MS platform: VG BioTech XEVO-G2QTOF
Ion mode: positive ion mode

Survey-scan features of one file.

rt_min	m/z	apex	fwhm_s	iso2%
6.09	1082.312	3.5e2	1	-
6.09	1263.193	2.2e2	2	-
6.10	1077.185	1.7e2	1	-
6.10	295.230	1.6e2	3	-
6.10	112.518	1.4e2	7	-
6.10	565.216	1.1e2	1	-
6.10	609.173	3.2e2	1	-
6.10	947.410	2.1e2	3	-
6.10	171.138	1.9e2	4	-
6.10	969.529	1.9e2	1	-
6.10	181.124	1.3e2	2	-
6.10	213.151	2.3e2	4	-
6.10	1292.517	1.4e2	1	-
6.10	224.173	1.4e2	1	-
6.10	972.291	1.3e2	2	-
6.11	971.923	2.5e2	1	-
6.11	1110.611	1.8e2	4	-
6.11	148.059	1.7e2	3	-
6.11	1077.307	2.2e2	2	-
6.11	191.170	1.4e2	3	-
6.11	158.002	2.4e2	3	-
6.11	130.047	1.4e2	4	-
6.11	156.992	1.3e2	3	-
6.11	1083.061	1.2e2	2	-
6.11	182.984	1.5e2	3	-
6.11	947.296	1.5e2	3	-
6.11	1108.480	1.1e2	2	-
6.14	110.018	3.2e2	2	-
6.14	1083.163	2.3e2	3	-
6.14	1262.546	2.0e2	3	-
6.14	90.507	1.9e2	6	-
6.14	130.006	1.6e2	5	-
6.14	947.540	1.4e2	3	-
6.14	1263.404	1.2e2	4	-
6.14	1262.883	1.9e2	6	-
6.14	191.163	1.8e2	5	-
6.14	515.231	1.6e2	2	-
6.14	1108.164	1.4e2	3	-
6.15	497.223	2.8e2	2	-
6.15	213.147	2.4e2	4	-
6.15	947.384	1.6e2	2	-
6.15	532.252	3.4e2	1	-
6.15	186.954	2.2e2	4	-
6.15	188.958	1.8e2	4	-
6.15	163.041	2.6e2	1	-
6.15	1105.756	1.6e2	5	-
6.15	1289.882	1.2e2	3	-
6.16	400.358	3.0e2	2	-
6.16	553.194	2.6e2	2	-
6.16	1106.031	1.9e2	4	-
6.16	239.164	1.7e2	2	-
6.16	947.274	1.6e2	2	-
6.16	141.983	1.6e2	3	-
6.16	89.503	1.3e2	2	-
6.16	593.201	1.3e2	3	-
6.16	561.288	1.2e2	4	-
6.16	1077.330	1.2e2	3	-
6.16	295.219	1.1e2	3	-
6.16	128.950	2.8e2	1	-
6.16	515.219	2.4e2	0	-
6.16	553.183	2.1e2	3	-
6.16	1108.327	1.8e2	2	-
6.16	163.035	1.6e2	5	-
6.16	156.990	1.5e2	6	-
6.16	229.117	1.5e2	1	-
6.16	947.155	1.4e2	1	-
6.16	149.927	1.2e2	1	-
6.16	401.366	1.1e2	3	-
6.16	224.166	2.7e2	8	-
6.16	947.527	2.4e2	1	-
6.16	634.305	2.2e2	0	-
6.16	1082.471	2.1e2	1	-
6.17	184.988	3.0e2	1	-
6.17	1082.881	2.6e2	1	-
6.17	1083.613	1.9e2	5	-
6.17	1077.458	1.7e2	2	-
6.17	102.031	1.4e2	2	-
6.17	967.765	1.3e2	2	-
6.17	182.965	1.7e2	3	-
6.17	188.954	1.3e2	1	-
6.17	498.221	1.2e2	2	-
6.17	532.263	3.0e2	1	-
6.17	1082.906	2.5e2	2	-
6.17	515.235	2.1e2	2	-
6.17	139.989	1.9e2	2	-
6.18	171.993	2.1e2	3	-
6.18	223.984	1.4e2	1	-
6.18	209.151	1.2e2	1	-
6.18	1108.881	1.2e2	1	-
6.18	1108.461	2.1e2	1	-
6.18	1077.307	2.6e2	1	-
6.18	511.207	2.3e2	3	-
6.18	1083.325	1.9e2	2	-
6.18	149.931	1.3e2	3	-
6.18	171.150	1.2e2	1	-
6.18	1262.527	1.1e2	1	-
6.19	186.978	1.6e2	2	-
6.19	265.179	1.2e2	1	-
6.19	1256.186	1.1e2	2	-
6.19	1076.452	1.7e2	1	-
6.19	1106.033	1.7e2	2	-
6.19	1082.175	1.6e2	3	-
6.19	1110.623	1.6e2	1	-
6.19	1107.754	1.5e2	2	-
6.19	497.212	1.5e2	1	-
6.19	1082.306	2.2e2	3	-
6.19	560.294	1.4e2	2	-
6.19	244.188	1.2e2	2	-
6.20	186.957	2.4e2	1	-
6.20	972.546	1.6e2	2	-
6.20	1082.593	2.5e2	3	-
6.20	512.206	1.4e2	3	-
6.20	151.110	1.5e2	2	-
6.20	975.781	1.5e2	2	-
6.20	169.087	1.1e2	1	-
6.21	1082.461	3.6e2	3	-
6.21	969.402	1.7e2	1	-
6.21	511.199	2.8e2	4	-
6.21	1082.752	2.4e2	1	-
6.21	541.220	1.6e2	2	-
6.21	1263.386	1.5e2	3	-
6.21	1290.031	1.1e2	1	-
6.22	1083.032	3.2e2	2	-
6.22	947.885	2.5e2	1	-
6.22	511.188	2.1e2	4	-
6.22	182.986	1.8e2	2	-
6.22	158.003	2.7e2	2	-
6.22	111.520	2.7e2	1	-
6.22	169.123	2.1e2	1	-
6.22	1105.902	1.8e2	3	-
6.22	1108.160	1.7e2	2	-
6.22	972.423	1.2e2	2	-
6.22	130.051	1.2e2	3	-
6.22	186.962	2.1e2	2	-
6.22	609.162	1.5e2	1	-
6.22	147.932	1.3e2	2	-
6.23	171.142	1.8e2	2	-
6.23	537.249	1.7e2	1	-
6.23	169.975	2.8e2	5	-
6.23	1089.610	1.5e2	2	-
6.23	639.184	1.4e2	2	-
6.23	1115.155	1.3e2	2	-
6.23	295.235	1.3e2	1	-
6.23	1263.186	1.2e2	2	-
6.23	224.162	1.8e2	2	-
6.23	675.255	1.7e2	1	-
6.23	135.117	1.6e2	3	-
6.23	1077.452	1.2e2	1	-
6.24	110.016	2.5e2	2	-
6.24	1083.048	1.6e2	2	-
6.24	195.994	1.3e2	2	-
6.24	1290.189	1.2e2	1	-
6.24	970.014	1.1e2	2	-
6.24	223.172	2.0e2	2	-
6.24	947.271	1.4e2	1	-
6.24	197.153	1.4e2	3	-
6.24	184.985	3.5e2	5	-
6.24	1082.888	2.7e2	4	-
6.24	1105.453	2.5e2	1	-
6.24	188.960	1.9e2	1	-
6.24	1108.616	1.6e2	3	-
6.24	1077.040	1.2e2	1	-
6.25	1082.746	2.0e2	2	-
6.25	971.784	1.6e2	2	-
6.25	156.989	1.5e2	1	-
6.25	969.644	1.4e2	2	-
6.25	975.536	1.3e2	3	-
6.25	1112.767	1.2e2	2	-
6.25	609.176	1.8e2	2	-
6.25	182.959	1.4e2	1	-
6.25	163.039	2.8e2	2	-
6.25	169.125	2.3e2	2	-
6.25	142.124	2.1e2	2	-
6.25	968.029	2.0e2	1	-
6.26	1077.167	2.9e2	1	-
6.26	199.986	1.6e2	3	-
6.26	133.101	1.6e2	1	-
6.26	1082.622	1.5e2	2	-
6.26	1077.596	1.3e2	2	-
6.26	130.007	1.2e2	2	-
6.26	295.223	2.4e2	2	-
6.26	1083.464	1.7e2	1	-
6.26	1290.539	1.4e2	1	-
6.26	971.910	1.6e2	2	-
6.26	182.986	1.4e2	2	-
6.27	967.761	2.2e2	2	-
6.27	1106.190	1.7e2	2	-
6.27	1256.709	1.5e2	1	-
6.27	171.990	1.4e2	2	-
6.27	1106.034	2.6e2	1	-
6.27	1083.179	2.3e2	1	-
6.27	1077.023	2.1e2	2	-
6.27	90.503	1.4e2	2	-
6.27	139.990	1.2e2	3	-
6.27	89.507	1.2e2	2	-
6.27	111.520	2.6e2	2	-
6.27	609.165	1.8e2	1	-
6.27	112.518	1.6e2	2	-
6.27	186.962	1.3e2	1	-
6.27	109.101	1.3e2	5	-
